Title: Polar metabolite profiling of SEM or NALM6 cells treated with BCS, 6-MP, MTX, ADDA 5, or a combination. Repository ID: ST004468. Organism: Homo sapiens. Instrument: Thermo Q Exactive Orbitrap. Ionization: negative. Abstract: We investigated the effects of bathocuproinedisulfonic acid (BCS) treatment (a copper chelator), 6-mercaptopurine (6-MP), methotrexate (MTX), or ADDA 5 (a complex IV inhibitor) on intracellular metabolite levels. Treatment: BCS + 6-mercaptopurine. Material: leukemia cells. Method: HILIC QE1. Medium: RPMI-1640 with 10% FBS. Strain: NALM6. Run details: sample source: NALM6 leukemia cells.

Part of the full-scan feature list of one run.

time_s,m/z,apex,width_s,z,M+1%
120,288.016,5.1e5,3,-,-
120,289.981,5.0e5,11,-,-
120,378.813,4.9e5,10,-,-
120,108.004,4.8e5,6,-,-
120,164.018,4.6e5,6,-,-
123,73.017,5.0e6,8,-,-
123,76.988,3.3e6,8,-,-
123,103.004,1.1e6,8,-,-
125,332.007,6.7e6,5,-,-
125,309.171,6.2e6,4,-,-
125,171.139,6.0e6,5,-,-
125,349.009,5.4e6,5,-,-
125,257.982,3.6e6,6,1,10
125,276.988,2.6e6,5,-,-
125,193.008,1.7e6,14,-,-
125,229.959,1.6e6,5,-,-
125,239.060,1.3e6,5,-,-
125,227.202,1.2e6,4,-,-
125,269.140,1.2e6,5,-,-
125,244.009,9.5e5,4,-,-
125,241.145,6.0e5,5,-,-
125,227.166,5.7e5,6,-,-
125,473.075,4.8e5,6,-,-
126,374.246,6.1e6,4,1,21
126,334.033,2.2e6,5,1,12
126,485.993,1.8e6,6,-,-
126,456.975,1.7e6,10,1,26
126,349.978,1.5e6,11,-,-
126,393.023,1.5e6,5,-,-
126,500.280,8.2e5,8,1,34
126,498.291,8.1e5,6,1,26
126,253.145,6.1e5,6,-,-
126,503.975,5.9e5,6,-,-
126,249.150,5.2e5,5,-,-
126,333.092,5.2e6,4,1,18
126,245.972,3.5e6,5,-,-
126,332.072,3.4e6,3,-,-
126,124.023,3.2e6,10,-,-
126,123.999,2.8e6,22,-,-
126,289.102,2.3e6,3,1,20
126,457.054,1.6e6,3,-,-
126,288.045,1.6e6,4,-,-
126,299.116,1.4e6,4,-,-
126,289.998,1.1e6,5,-,-
126,300.045,1.0e6,6,-,-
126,223.029,9.6e5,6,-,-
126,378.988,9.5e5,3,-,-
126,221.082,8.4e5,3,-,-
126,270.208,6.5e5,5,-,-
126,329.127,5.6e5,7,-,-
126,427.072,5.5e5,6,-,-
126,256.056,5.3e5,10,-,-
126,286.066,5.2e5,6,-,-
126,139.998,4.9e5,8,-,-
126,287.050,4.9e5,4,-,-
126,481.998,4.7e5,11,-,-
128,231.176,4.8e5,8,-,-
130,274.003,6.7e6,3,1,8
130,123.015,5.5e6,11,-,-
130,242.052,3.3e6,6,1,12
130,277.084,2.7e6,6,1,12
130,258.008,2.3e6,3,-,-
130,249.089,2.2e6,6,1,13
130,221.082,9.3e5,6,-,-
130,223.029,4.8e5,5,-,-
131,143.108,6.7e6,11,1,8
131,128.035,4.9e6,26,-,-
131,316.040,4.4e6,6,1,15
131,376.062,4.0e6,6,1,21
131,448.083,2.7e6,5,1,21
131,693.110,2.6e6,6,1,33
131,80.965,2.6e6,13,-,-
131,212.012,2.4e6,8,-,-
131,360.031,2.2e6,6,1,14
131,150.002,2.0e6,8,-,-
131,820.572,1.9e6,5,1,41
131,334.033,1.3e6,6,-,-
131,83.025,1.2e6,78,-,-
131,842.557,1.0e6,5,1,36
131,314.061,1.0e6,5,-,-
131,173.118,9.3e5,14,-,-
131,117.019,8.9e5,105,-,-
131,722.515,8.3e5,5,-,-
131,120.999,8.2e5,8,-,-
131,194.046,8.1e5,10,-,-
131,767.545,6.6e5,5,-,-
131,846.588,6.6e5,6,-,-
131,439.057,6.3e5,9,1,19
131,185.118,6.3e5,10,-,-
131,122.007,6.3e5,10,-,-
131,556.327,5.6e5,8,1,29
131,584.359,5.6e5,11,1,32
131,177.092,5.0e5,10,-,-
131,333.076,4.8e5,9,-,-
131,460.084,4.8e5,5,-,-
132,272.051,3.3e6,8,1,12
132,228.161,3.2e6,5,1,14
132,378.024,3.2e6,5,1,18
132,362.046,3.0e6,6,1,16
132,254.053,2.6e6,6,-,-
132,284.051,2.2e6,6,1,11
132,318.056,2.1e6,5,1,14
132,409.047,1.6e6,6,1,17
132,288.046,1.6e6,8,1,13
132,429.088,1.3e6,5,1,22
132,381.982,1.0e6,7,1,9
132,534.084,1.0e6,5,1,27
132,255.061,9.0e5,11,1,21
132,527.035,8.1e5,5,1,27
132,229.959,8.0e5,8,-,-
132,393.982,7.8e5,9,1,14
132,300.046,7.2e5,8,-,-
132,392.057,6.2e5,9,1,14
132,479.092,5.9e5,5,1,33
132,433.029,5.6e5,5,-,-
132,557.046,4.8e5,6,1,32
132,327.056,4.8e5,6,-,-
132,301.131,4.8e5,8,-,-
132,401.057,4.7e5,6,1,33
132,670.094,4.7e5,5,-,-
133,138.020,6.6e6,13,1,6
133,129.092,6.3e6,6,-,-
133,268.073,4.8e6,5,1,14
133,165.041,4.8e6,8,-,-
133,151.010,3.5e6,8,1,8
133,254.023,2.9e6,6,1,11
133,197.996,2.6e6,6,-,-
133,171.103,1.9e6,10,-,-
133,106.041,1.9e6,8,-,-
133,177.067,1.7e6,8,-,-
133,212.075,1.6e6,13,-,-
133,152.018,1.1e6,6,-,-
133,366.023,1.1e6,5,1,16
133,257.982,1.1e6,11,-,-
133,304.040,8.7e5,5,1,18
133,163.077,7.9e5,27,-,-
133,276.012,7.0e5,6,2,27
133,199.993,6.9e5,8,-,-
133,239.546,6.8e5,6,-,-
133,167.038,6.5e5,10,-,-
133,76.970,5.7e5,16,-,-
133,167.005,4.6e5,11,-,-
134,323.035,5.1e6,5,1,12
134,279.045,1.8e6,5,1,14
134,232.073,1.5e6,6,-,-
134,260.050,1.2e6,8,1,18
134,154.006,7.6e5,6,-,-
134,214.145,7.4e5,6,-,-
134,400.062,6.7e5,6,-,-
134,526.167,6.7e5,8,1,26
134,149.010,5.6e5,6,-,-
134,246.089,5.6e5,8,-,-
136,430.072,6.3e5,8,1,20
136,129.031,4.6e5,62,-,-
137,458.068,1.6e6,6,1,13
137,584.111,1.1e6,5,1,26
137,348.067,1.0e6,5,1,20
137,504.073,5.3e5,9,1,30
137,414.078,5.0e5,8,-,-
138,137.036,6.3e6,5,1,8
138,396.034,6.2e6,5,1,14
138,167.046,5.5e6,10,1,6
138,109.041,5.5e6,11,-,-
138,122.025,5.0e6,11,-,-
138,105.046,4.9e6,10,1,4
138,115.077,4.3e6,6,-,-
138,164.059,3.2e6,8,-,-
138,267.099,2.8e6,4,1,13
138,123.057,2.8e6,11,-,-
138,85.004,2.0e6,81,-,-
138,140.035,1.8e6,10,-,-
138,237.088,1.7e6,4,1,22
138,260.029,1.5e6,5,2,24
138,267.063,1.4e6,4,-,-
138,339.084,1.2e6,5,1,16
138,471.993,1.2e6,5,1,18
138,520.068,1.1e6,5,1,25
138,505.122,1.1e6,4,1,21
138,117.046,1.1e6,8,-,-
138,119.025,1.1e6,10,-,-
138,219.078,1.1e6,16,-,-
138,207.078,1.1e6,10,-,-
138,519.071,1.1e6,4,-,-
138,103.030,9.6e5,8,-,-
138,135.015,9.6e5,8,-,-
138,428.003,9.3e5,4,-,-
138,204.078,8.9e5,8,-,-
138,157.087,8.6e5,8,-,-
138,229.023,8.2e5,11,-,-
138,172.052,7.2e5,8,-,-
138,550.079,6.9e5,6,1,16
138,122.038,6.5e5,5,-,-
138,477.117,5.9e5,5,-,-
138,275.068,5.6e5,4,-,-
138,547.954,5.6e5,5,-,-
138,382.995,5.6e5,5,-,-
138,600.106,5.5e5,5,1,26
138,321.074,5.2e5,8,-,-
138,183.103,5.0e5,8,-,-
138,428.057,4.6e5,8,-,-
139,133.041,6.6e6,10,-,-
139,106.017,3.8e6,10,-,-
139,181.062,3.0e6,10,-,-
139,123.020,2.2e6,10,-,-
139,245.972,1.9e6,3,-,-
139,88.988,1.6e6,147,-,-
139,139.051,1.5e6,8,-,-
139,197.057,1.4e6,6,-,-
139,183.041,1.2e6,6,-,-
139,287.053,1.1e6,3,-,-
139,111.057,1.1e6,8,-,-
139,136.028,1.1e6,8,-,-
139,153.031,1.0e6,11,-,-
139,149.072,1.0e6,13,-,-
139,507.102,1.0e6,4,1,30
139,107.025,9.0e5,8,-,-
139,239.031,7.5e5,4,-,-
139,271.058,7.3e5,4,-,-
139,269.042,6.8e5,5,-,-
139,125.036,6.8e5,11,-,-
139,155.046,6.5e5,5,-,-
139,153.067,6.4e5,6,-,-
139,168.030,5.5e5,11,-,-
139,229.977,5.1e5,4,-,-
139,525.112,4.7e5,5,-,-
140,491.107,2.3e6,16,1,38
141,253.047,4.9e6,6,-,-
141,199.976,3.5e6,6,-,-
141,135.051,3.2e6,6,-,-
141,134.049,3.0e6,10,-,-
141,112.041,2.9e6,10,-,-
141,95.025,2.6e6,10,-,-
141,94.030,2.5e6,8,-,-
141,93.046,2.1e6,8,-,-
141,178.992,1.8e6,8,-,-
141,86.025,1.0e6,13,-,-
141,82.030,7.7e5,10,-,-
141,84.046,5.8e5,8,-,-
141,96.009,5.6e5,10,-,-
142,161.036,4.4e6,8,-,-
142,157.983,4.2e6,6,-,-
144,192.013,4.4e6,8,-,-
144,236.003,3.2e6,5,1,11
144,518.052,3.2e6,6,1,22
144,141.983,3.1e6,6,-,-
144,277.029,2.8e6,6,-,-
144,476.115,2.4e6,10,-,-
144,497.094,2.3e6,4,-,-
144,105.019,2.1e6,70,-,-
144,175.025,1.7e6,16,-,-
144,279.993,1.3e6,8,-,-
144,126.020,8.7e5,19,-,-
144,560.993,6.6e5,6,1,23
144,392.057,5.9e5,4,-,-
147,103.004,1.0e6,6,-,-
149,115.004,1.4e6,14,-,-
150,141.983,6.5e6,6,-,-
150,192.013,5.3e6,5,-,-
150,133.041,4.3e6,14,-,-
150,277.029,4.2e6,3,1,14
150,236.003,3.5e6,3,1,12
150,136.054,3.4e6,5,-,-
150,561.149,3.0e6,10,1,25
150,199.976,2.8e6,5,-,-
150,105.046,2.3e6,16,-,-
150,278.013,2.2e6,5,1,9
150,143.980,2.1e6,6,-,-
150,324.019,1.8e6,5,-,-
150,407.002,1.4e6,5,-,-
150,413.954,1.2e6,6,1,14
150,119.025,1.1e6,6,-,-
150,257.982,1.1e6,4,-,-
150,490.882,1.0e6,5,-,-
150,290.061,9.9e5,5,1,32
150,263.068,8.5e5,5,1,4
150,302.061,8.5e5,4,-,-
150,222.982,8.4e5,4,-,-
150,108.046,7.1e5,6,-,-
150,273.054,7.1e5,5,-,-
150,326.976,6.7e5,4,-,-
150,386.085,6.2e5,5,-,-
150,393.041,5.7e5,5,1,22
150,120.033,5.6e5,16,-,-
150,356.046,5.2e5,5,-,-
150,476.079,5.1e5,5,-,-
150,247.073,4.9e5,5,-,-
150,223.073,4.9e5,5,-,-
150,254.050,4.8e5,5,-,-
150,390.058,4.8e5,5,-,-
155,591.160,3.4e6,8,1,36
155,552.095,1.3e6,8,1,24
155,260.029,9.0e5,3,-,-
157,272.051,5.0e6,8,-,-
157,138.002,4.1e6,10,-,-
157,175.025,2.6e6,16,-,-
157,407.002,2.5e6,7,-,-
157,620.042,2.3e6,6,1,20
157,284.024,2.0e6,6,1,12
157,338.100,1.6e6,11,1,21
157,222.982,1.6e6,6,-,-
157,95.025,1.5e6,10,-,-
157,112.041,1.2e6,16,-,-
157,106.041,1.2e6,16,-,-
157,378.041,1.1e6,7,1,20
157,263.068,1.0e6,8,-,-
157,293.177,1.0e6,11,-,-
157,140.035,1.0e6,14,-,-
157,175.051,1.0e6,11,-,-
157,339.084,9.1e5,11,-,-
157,223.036,8.0e5,3,-,-
157,183.013,7.3e5,131,-,-
157,398.969,6.9e5,7,-,-
157,260.050,6.7e5,7,-,-
157,101.061,6.4e5,11,-,-
157,137.025,6.4e5,16,-,-
157,305.078,5.9e5,6,-,-
157,111.020,5.8e5,19,-,-
157,277.083,5.5e5,7,-,-
157,190.062,5.3e5,10,-,-
157,259.055,5.2e5,5,-,-
157,461.042,5.2e5,7,1,7
157,136.028,5.2e5,13,-,-
157,249.089,5.1e5,10,-,-
157,196.025,5.1e5,10,-,-
158,147.057,6.1e6,11,-,-
158,109.041,5.5e6,11,-,-
158,183.995,5.4e6,8,-,-
158,177.031,5.1e6,14,1,11
158,179.046,4.8e6,11,-,-
158,123.999,4.1e6,13,-,-
158,122.025,3.1e6,11,-,-
158,80.965,2.3e6,26,-,-
158,205.062,2.3e6,10,-,-
158,185.003,2.2e6,10,-,-
158,167.046,2.0e6,11,-,-
158,164.989,1.9e6,11,-,-
158,168.013,1.7e6,18,-,-
158,182.046,1.6e6,13,-,-
158,106.017,1.6e6,14,-,-
158,129.020,1.5e6,77,-,-
158,217.062,1.5e6,10,-,-
158,219.078,1.5e6,11,-,-
158,123.020,1.3e6,16,-,-
158,766.542,1.2e6,13,-,-
158,83.025,1.2e6,30,-,-
158,204.078,1.1e6,11,-,-
158,736.089,1.1e6,8,-,-
158,139.052,1.1e6,18,-,-
158,242.177,9.2e5,11,-,-
158,152.036,8.8e5,18,-,-
158,200.998,7.4e5,29,-,-
158,364.992,7.1e5,14,-,-
158,150.002,6.8e5,11,-,-
158,247.073,6.8e5,11,-,-
158,177.067,6.5e5,11,-,-
158,107.025,6.3e5,14,-,-
158,210.041,6.0e5,11,-,-
158,207.041,6.0e5,13,-,-
158,207.078,5.9e5,10,-,-
158,206.094,5.8e5,11,-,-
158,186.114,5.5e5,11,-,-
158,201.067,5.5e5,8,-,-
158,197.057,5.5e5,14,-,-
158,199.961,5.3e5,11,-,-
158,187.051,5.2e5,8,-,-
158,81.046,5.1e5,21,-,-
158,195.030,5.0e5,8,-,-
158,164.036,5.0e5,18,-,-
158,95.980,5.0e5,11,-,-
158,261.088,4.9e5,8,-,-
158,181.026,4.9e5,32,-,-
158,231.078,4.7e5,10,-,-
160,275.068,1.7e6,8,-,-
160,209.057,6.1e6,11,1,8
160,449.013,4.1e6,10,1,22
160,764.971,3.8e6,8,1,41
160,245.972,3.5e6,3,-,-
160,250.018,3.2e6,10,-,-
160,522.084,3.1e6,10,1,20
160,545.046,3.0e6,7,1,25
160,410.961,2.9e6,5,1,12
160,255.234,2.9e6,11,1,20
160,353.100,2.9e6,10,-,-
160,309.019,2.8e6,10,1,16
160,340.034,2.7e6,8,1,16
160,235.073,2.7e6,7,1,11
160,426.955,2.6e6,4,1,13
160,306.020,2.5e6,6,1,20
160,380.057,2.4e6,8,-,-
160,490.882,2.3e6,9,1,21
160,468.019,2.3e6,10,1,27
160,165.031,2.2e6,11,-,-
160,191.047,2.1e6,11,-,-
160,236.068,2.1e6,10,-,-
160,136.041,2.0e6,13,-,-
160,195.078,1.9e6,10,-,-
160,379.007,1.8e6,8,-,-
160,293.079,1.5e6,10,1,3
160,577.090,1.4e6,6,1,39
160,722.019,1.4e6,8,-,-
